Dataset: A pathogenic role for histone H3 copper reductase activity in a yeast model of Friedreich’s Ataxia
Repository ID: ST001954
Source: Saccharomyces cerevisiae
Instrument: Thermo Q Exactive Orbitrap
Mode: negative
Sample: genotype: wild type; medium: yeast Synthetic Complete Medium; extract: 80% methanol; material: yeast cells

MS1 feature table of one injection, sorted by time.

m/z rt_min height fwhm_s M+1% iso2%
365.1192 9.47 2.1e5 15 - -
267.0351 9.47 1.9e5 12 - -
395.1293 9.47 1.5e5 12 - -
301.0434 9.47 1.4e5 15 - -
168.9894 9.47 1.0e5 24 - -
578.1754 9.47 9.8e4 27 - -
128.0138 9.47 5.6e4 12 - -
211.0002 9.47 4.4e4 42 - -
302.1461 9.52 1.2e6 15 13 -
335.1562 9.52 1.0e6 15 13 -
132.9977 9.52 9.7e5 18 10 -
378.0965 9.52 7.2e5 15 11 -
132.9699 9.52 4.8e5 15 - -
133.0029 9.52 3.5e5 12 - -
386.0149 9.52 3.2e5 15 - -
435.1177 9.52 3.1e5 15 - -
433.1327 9.52 1.8e5 12 - -
422.1403 9.52 1.6e5 12 - -
286.0145 9.52 1.5e5 15 - -
476.0730 9.52 9.1e4 12 - -
566.1046 9.52 8.7e4 15 - -
284.2668 9.52 8.5e4 141 - -
358.1245 9.52 8.1e4 15 - -
484.9853 9.52 3.9e4 15 - -
307.1502 9.57 1.2e6 15 14 -
289.0322 9.57 1.0e6 18 8 -
364.1715 9.57 3.5e5 15 - -
387.0087 9.57 2.9e5 15 - -
405.1268 9.57 2.5e5 18 - -
145.0968 9.57 1.9e5 18 - -
217.1182 9.57 1.5e5 12 - -
258.0377 9.57 1.1e5 27 - -
128.0388 9.57 8.0e4 67 - -
348.0860 9.57 7.1e4 18 - -
82.0283 9.57 6.9e4 147 - -
188.5440 9.57 6.7e4 15 - -
519.0502 9.57 6.5e4 12 - -
185.0554 9.57 6.0e4 21 - -
250.0577 9.57 5.6e4 73 - -
408.1071 9.57 5.6e4 18 - -
244.9637 9.57 4.7e4 67 - -
435.2079 9.57 3.6e4 15 - -
288.1306 9.62 1.0e6 15 10 -
396.0688 9.62 8.8e5 12 13 -
494.0455 9.62 5.6e5 12 - -
432.1134 9.62 4.6e5 12 - -
303.1189 9.62 2.7e5 15 - -
308.0976 9.62 2.6e5 15 - -
392.1777 9.62 1.6e5 15 - -
394.1817 9.62 1.2e5 15 - -
406.0744 9.62 9.8e4 15 - -
119.0335 9.62 7.1e4 83 - -
164.0339 9.62 6.6e4 15 - -
294.0822 9.62 6.5e4 18 - -
208.0604 9.62 6.2e4 12 - -
128.0727 9.62 5.8e4 12 - -
306.2186 9.62 4.8e4 15 - -
506.1908 9.62 4.2e4 12 - -
280.0819 9.62 3.7e4 12 - -
76.9686 9.62 3.0e4 30 - -
251.0501 9.62 2.7e4 12 - -
439.0949 9.67 1.2e6 15 17 8
341.0979 9.67 4.0e5 15 14 -
177.0027 9.67 2.4e5 21 - -
179.0449 9.67 2.0e5 191 - -
381.1140 9.67 2.0e5 15 - -
408.1255 9.67 1.9e5 27 - -
537.0716 9.67 1.6e5 12 - -
316.0249 9.67 1.3e5 21 - -
264.0177 9.67 1.2e5 12 - -
226.9952 9.67 9.6e4 12 - -
134.0588 9.67 8.6e4 21 - -
406.0909 9.67 8.4e4 15 - -
382.0738 9.67 8.1e4 12 - -
306.0939 9.67 7.3e4 61 - -
454.1007 9.67 6.8e4 15 - -
449.0803 9.67 6.4e4 18 - -
306.0205 9.67 4.4e4 21 - -
662.1005 9.67 4.2e4 49 - -
102.0262 9.67 3.5e4 124 - -
123.0185 9.67 3.4e4 121 - -
387.0912 9.72 1.3e6 15 11 -
105.0178 9.72 7.3e5 27 - -
485.0678 9.72 2.0e5 12 - -
583.0443 9.72 1.1e5 12 - -
99.0071 9.72 5.5e4 33 - -
182.9542 9.72 5.2e4 49 - -
227.9916 9.72 3.2e4 24 - -
155.0577 9.72 2.7e4 18 - -
271.1041 9.77 5.3e5 15 9 -
144.0526 9.77 2.6e5 15 - -
232.0453 9.77 2.5e5 15 - -
152.9847 9.77 2.0e5 15 - -
184.0003 9.77 1.7e5 15 - -
214.0344 9.77 1.6e5 12 - -
421.1929 9.77 1.3e5 15 - -
855.1683 9.77 1.2e5 12 - -
287.0990 9.77 9.3e4 39 - -
365.5187 9.77 5.6e4 12 - -
587.0286 9.77 5.6e4 12 - -
141.2625 9.77 5.4e4 12 - -
527.9559 9.82 7.4e5 18 21 13
319.0428 9.82 4.6e5 15 - -
201.1345 9.82 2.2e5 15 - -
603.9635 9.82 1.4e5 18 - -
436.1925 9.82 1.1e5 15 - -
732.0456 9.82 1.1e5 15 - -
449.1987 9.82 9.7e4 15 - -
570.9620 9.82 9.4e4 15 - -
252.4899 9.82 8.9e4 12 - -
276.9794 9.82 7.4e4 39 - -
85.0029 9.82 6.6e4 86 - -
625.9312 9.82 6.5e4 15 - -
360.0692 9.82 5.7e4 12 - -
182.9956 9.82 4.9e4 21 - -
157.0856 9.82 4.6e4 90 - -
249.0807 9.82 4.5e4 24 - -
114.9348 9.82 2.9e4 55 - -
263.4746 9.87 5.3e5 18 29 -
323.0276 9.87 5.3e5 18 11 -
84.0076 9.87 5.2e5 219 - -
200.9926 9.87 3.9e5 18 - -
806.9956 9.87 2.7e5 12 - -
364.0811 9.87 2.6e5 15 - -
170.9955 9.87 2.4e5 61 - -
442.9735 9.87 1.6e5 18 - -
598.9473 9.87 1.5e5 18 - -
139.0055 9.87 1.4e5 36 - -
284.9774 9.87 1.3e5 15 - -
359.9884 9.87 1.0e5 15 - -
100.7489 9.87 9.1e4 15 - -
710.0770 9.87 9.1e4 15 - -
424.9758 9.87 8.2e4 12 - -
427.0245 9.87 7.8e4 24 - -
417.0189 9.87 7.1e4 15 - -
264.4732 9.87 6.5e4 21 - -
128.0297 9.87 4.3e4 30 - -
136.9899 9.87 4.1e4 46 - -
103.0134 9.87 2.4e4 49 - -
271.9993 9.92 1.4e6 15 7 4
407.1230 9.92 9.9e5 15 - -
460.0264 9.92 3.8e5 18 - -
536.1110 9.92 2.5e5 15 18 -
448.0784 9.92 2.1e5 15 - -
180.5204 9.92 1.8e5 15 - -
435.1176 9.92 1.4e5 18 - -
200.9851 9.92 1.2e5 49 - -
158.0808 9.92 9.6e4 24 - -
464.1982 9.92 8.8e4 12 - -
267.5518 9.92 8.8e4 15 - -
327.0954 9.92 7.9e4 12 - -
505.0992 9.92 7.3e4 18 - -
308.9774 9.92 6.1e4 12 - -
228.0504 9.92 5.0e4 15 - -
200.0552 9.92 4.4e4 54 - -
558.0031 9.92 4.2e4 12 - -
241.2164 9.92 3.1e4 50 - -
246.0610 9.97 1.0e6 18 9 -
663.0230 9.97 7.8e5 15 17 -
425.0796 9.97 5.0e5 15 16 -
622.0787 9.97 3.1e5 15 - -
273.0123 9.97 2.0e5 12 - -
369.9758 9.97 1.6e5 15 - -
387.0800 9.97 8.4e4 15 - -
760.9993 9.97 6.4e4 18 - -
302.9786 9.97 5.1e4 18 - -
357.1055 9.97 4.8e4 18 - -
403.1820 9.97 4.3e4 12 - -
307.1502 10.02 1.1e6 24 14 -
435.0645 10.02 5.4e5 12 - -
198.9998 10.02 4.9e5 15 - -
454.9750 10.02 4.6e5 15 8 -
241.0109 10.02 4.3e5 18 - -
140.0338 10.02 3.3e5 15 - -
259.0074 10.02 3.3e5 15 - -
258.9762 10.02 2.1e5 15 - -
184.0238 10.02 2.0e5 15 - -
532.0281 10.02 1.8e5 12 - -
259.0331 10.02 1.6e5 15 - -
259.0641 10.02 1.5e5 9 - -
103.9974 10.02 1.4e5 133 - -
361.0281 10.02 1.3e5 12 - -
416.1775 10.02 1.2e5 15 - -
259.0400 10.02 1.1e5 12 - -
393.0429 10.02 8.8e4 12 - -
389.1669 10.02 7.8e4 15 - -
392.0594 10.02 7.5e4 12 - -
506.0897 10.02 7.1e4 12 - -
394.0915 10.02 6.6e4 12 - -
766.0167 10.02 5.8e4 12 - -
421.1024 10.02 4.6e4 12 - -
414.0906 10.02 4.5e4 12 - -
481.0871 10.02 3.0e4 18 - -
135.0548 10.02 2.6e4 65 - -
302.1462 10.07 7.2e5 15 10 -
742.0667 10.07 5.7e5 15 28 -
274.1402 10.07 5.2e5 15 11 -
566.1044 10.07 4.7e5 18 22 -
415.0749 10.07 2.9e5 18 13 -
373.0991 10.07 2.9e5 15 - -
577.1271 10.07 2.7e5 12 - -
617.0274 10.07 2.3e5 15 - -
309.5056 10.07 1.7e5 15 - -
158.0445 10.07 1.3e5 18 - -
358.9469 10.07 9.7e4 21 - -
96.0440 10.07 9.5e4 24 - -
368.0582 10.07 8.8e4 12 - -
370.0167 10.07 8.1e4 12 - -
389.1306 10.07 6.9e4 21 - -
406.0745 10.07 6.8e4 12 - -
416.9650 10.07 6.2e4 15 - -
378.9800 10.07 5.9e4 12 - -
664.0811 10.07 5.8e4 12 - -
470.1088 10.07 5.2e4 12 - -
432.0537 10.07 5.2e4 12 - -
147.0658 10.07 4.9e4 68 - -
137.0341 10.07 3.0e4 64 - -
601.1370 10.12 1.3e6 12 21 -
503.0906 10.12 4.3e5 12 - -
455.1230 10.12 3.4e5 15 18 -
699.1140 10.12 2.4e5 15 - -
564.0619 10.12 2.2e5 15 - -
321.0752 10.12 5.2e4 12 - -
416.2249 10.12 4.4e4 15 - -
288.0174 10.12 4.0e4 15 - -
135.0648 10.12 3.2e4 46 - -
457.9917 10.12 3.0e4 12 - -
384.1137 10.17 8.8e5 15 13 -
275.0876 10.17 7.9e5 15 11 -
393.1076 10.17 6.9e5 15 13 -
125.0229 10.17 6.4e5 15 - -
187.0235 10.17 4.7e5 15 - -
143.0335 10.17 1.7e5 118 - -
485.0955 10.17 9.4e4 15 - -
336.0859 10.17 7.9e4 15 - -
491.0837 10.17 7.8e4 12 - -
123.9006 10.17 7.7e4 73 - -
302.0095 10.17 7.6e4 12 - -
401.1296 10.17 5.5e4 15 - -
420.0906 10.17 5.4e4 19 - -
110.0232 10.17 4.9e4 133 - -
99.0436 10.17 3.8e4 31 - -
314.1462 10.17 3.5e4 15 - -
209.0557 10.17 2.1e4 19 - -
527.1001 10.22 1.2e6 12 18 -
282.9618 10.22 1.2e6 19 3 -
537.0610 10.22 5.0e5 15 14 -
479.0898 10.22 2.6e5 15 22 -
744.1255 10.22 1.4e5 12 - -
154.9735 10.22 1.3e5 15 - -
306.9980 10.22 1.3e5 16 - -
416.1412 10.22 1.2e5 15 - -
340.9668 10.22 1.1e5 12 - -
488.1608 10.22 1.0e5 12 - -
373.0646 10.22 9.7e4 12 - -
387.1153 10.22 7.7e4 31 - -
648.1914 10.22 7.6e4 12 - -
380.9386 10.22 7.3e4 19 - -
474.1450 10.22 7.3e4 12 - -
363.0896 10.22 6.9e4 12 - -
341.0384 10.22 6.7e4 12 - -
386.9780 10.22 5.2e4 22 - -
415.1224 10.22 4.6e4 12 - -
324.9989 10.22 4.0e4 19 - -
107.9326 10.22 2.9e4 25 - -
349.0531 10.27 4.1e5 22 9 -
492.0680 10.27 3.6e5 19 16 -
380.0142 10.27 2.3e5 16 - -
403.0633 10.27 1.8e5 16 - -
499.9863 10.27 1.7e5 16 - -
284.9102 10.27 1.6e5 19 - -
507.1385 10.27 1.4e5 16 - -
262.9622 10.27 8.7e4 19 - -
394.1240 10.27 8.1e4 16 - -
402.2342 10.27 6.7e4 13 - -
105.9344 10.27 6.5e4 93 - -
597.9635 10.27 6.4e4 13 - -
226.9408 10.27 5.9e4 16 - -
447.0303 10.27 5.7e4 19 - -
306.0902 10.27 5.3e4 31 - -
184.9763 10.27 5.1e4 16 - -
324.9175 10.27 4.7e4 16 - -
99.0067 10.27 4.3e4 19 - -
182.8972 10.27 3.7e4 121 - -
342.9279 10.27 3.7e4 13 - -
189.5026 10.27 3.7e4 13 - -
149.0076 10.27 3.5e4 16 - -
307.0604 10.27 3.4e4 13 - -
305.9324 10.27 3.0e4 16 - -
141.0178 10.27 2.4e4 22 - -
120.0651 10.27 2.3e4 29 - -
475.1238 10.33 1.0e6 16 17 -
261.0721 10.33 1.2e5 13 - -
502.0289 10.33 1.0e5 19 - -
691.1801 10.33 9.5e4 13 - -
237.0581 10.33 6.2e4 13 - -
358.1243 10.33 6.2e4 16 - -
430.2405 10.33 4.4e4 16 - -
332.1092 10.33 4.3e4 22 - -
220.0451 10.39 1.0e6 16 7 -
643.1150 10.39 8.4e5 13 25 13
321.0537 10.39 3.4e5 13 24 -
196.8936 10.39 2.7e5 22 - -
244.0219 10.39 2.4e5 19 - -
288.0829 10.39 1.8e5 22 - -
573.1003 10.39 1.3e5 13 - -
216.9273 10.39 7.9e4 16 - -
347.0303 10.39 7.8e4 22 - -
314.9042 10.39 7.6e4 16 - -
328.0573 10.39 6.3e4 25 - -
741.0918 10.39 6.3e4 13 - -
426.0345 10.39 6.1e4 19 - -
146.0637 10.39 3.6e4 28 - -
197.8937 10.39 3.5e4 16 - -
136.9606 10.39 3.3e4 16 - -
406.0481 10.39 3.1e4 16 - -
166.0529 10.44 1.4e6 68 - -
338.0654 10.44 8.6e5 16 10 -
535.0827 10.44 6.1e5 16 36 -
744.0817 10.44 1.5e5 13 - -
371.5373 10.44 1.3e5 16 - -
586.0940 10.44 1.2e5 13 - -
356.3864 10.44 1.1e5 19 - -
682.1804 10.44 7.4e4 13 - -
362.1193 10.44 4.9e4 25 - -
209.0292 10.44 3.5e4 19 - -
306.1315 10.44 3.0e4 28 - -
238.1269 10.44 2.4e4 16 - -
164.9535 10.44 2.2e4 16 - -
249.1446 10.49 1.8e5 16 - -
731.1009 10.49 9.8e4 12 - -
128.0701 10.49 9.3e4 19 - -
362.0311 10.49 7.8e4 16 - -
128.0292 10.49 3.9e4 34 - -
260.0880 10.49 3.3e4 12 - -
173.0441 10.49 2.3e4 25 - -
421.0742 10.54 7.4e5 16 12 -
416.1775 10.54 3.1e5 16 - -
236.0225 10.54 2.5e5 12 - -
633.1262 10.54 2.3e5 12 28 -
444.1835 10.54 2.2e5 12 - -
918.2227 10.54 1.8e5 12 - -
140.0702 10.54 8.8e4 22 - -
465.9805 10.54 8.3e4 16 - -
375.1143 10.54 6.2e4 15 - -
78.7911 10.54 4.9e4 16 - -
94.9915 10.54 3.3e4 37 - -
767.2456 10.54 3.0e4 12 - -
215.0551 10.54 2.4e4 19 - -
306.0665 10.59 1.3e6 12 24 -
88.9865 10.59 2.1e5 16 - -
474.0578 10.59 1.6e5 9 - -
276.0718 10.59 1.5e5 19 - -
667.0629 10.59 1.4e5 15 - -
304.0599 10.59 1.2e5 19 - -
669.0593 10.59 1.0e5 15 - -
262.0383 10.59 8.4e4 12 - -
281.0441 10.59 8.4e4 12 - -
182.9552 10.59 5.4e4 49 - -
506.5713 10.59 5.2e4 12 - -
138.0181 10.59 5.0e4 130 - -
318.0929 10.59 4.2e4 12 - -
493.0924 10.59 3.0e4 12 - -
115.0498 10.59 2.6e4 22 - -
99.0265 10.59 2.2e4 25 - -
682.2165 10.65 4.8e5 16 26 -
710.2223 10.65 4.2e5 12 31 -
711.1090 10.65 4.0e5 12 - -
244.9515 10.65 2.2e5 9 - -
354.6077 10.65 1.5e5 12 - -
254.0775 10.65 4.8e4 71 - -
76.9685 10.65 4.3e4 94 - -
96.9339 10.70 6.6e5 9 - -
174.9359 10.70 6.0e5 16 - -
194.8559 10.70 4.6e5 13 - -
96.9527 10.70 4.4e5 19 - -
138.9691 10.70 4.3e5 13 - -
340.6041 10.70 1.8e5 13 - -
243.0613 10.70 1.6e5 19 - -
277.5547 10.70 1.2e5 13 - -
338.0477 10.70 1.1e5 25 - -
287.0335 10.70 9.8e4 19 - -
99.0069 10.70 5.1e4 28 - -
652.0887 10.75 1.4e6 13 23 17
96.9619 10.75 1.3e6 13 - -
96.9477 10.75 1.0e6 13 - -
404.0424 10.75 8.9e5 25 14 9
261.0719 10.75 7.6e5 19 10 -
96.9614 10.75 7.2e5 15 - -
96.9713 10.75 5.4e5 9 - -
216.9081 10.75 5.3e5 19 - -
79.9557 10.75 4.6e5 15 - -
198.9178 10.75 4.2e5 15 - -
96.9630 10.75 4.1e5 9 - -
750.0557 10.75 3.6e5 13 - -
118.9405 10.75 3.3e5 19 - -
198.9260 10.75 3.3e5 15 - -
96.9636 10.75 2.9e5 19 - -
96.9464 10.75 2.5e5 15 - -
359.0391 10.75 2.3e5 13 - -
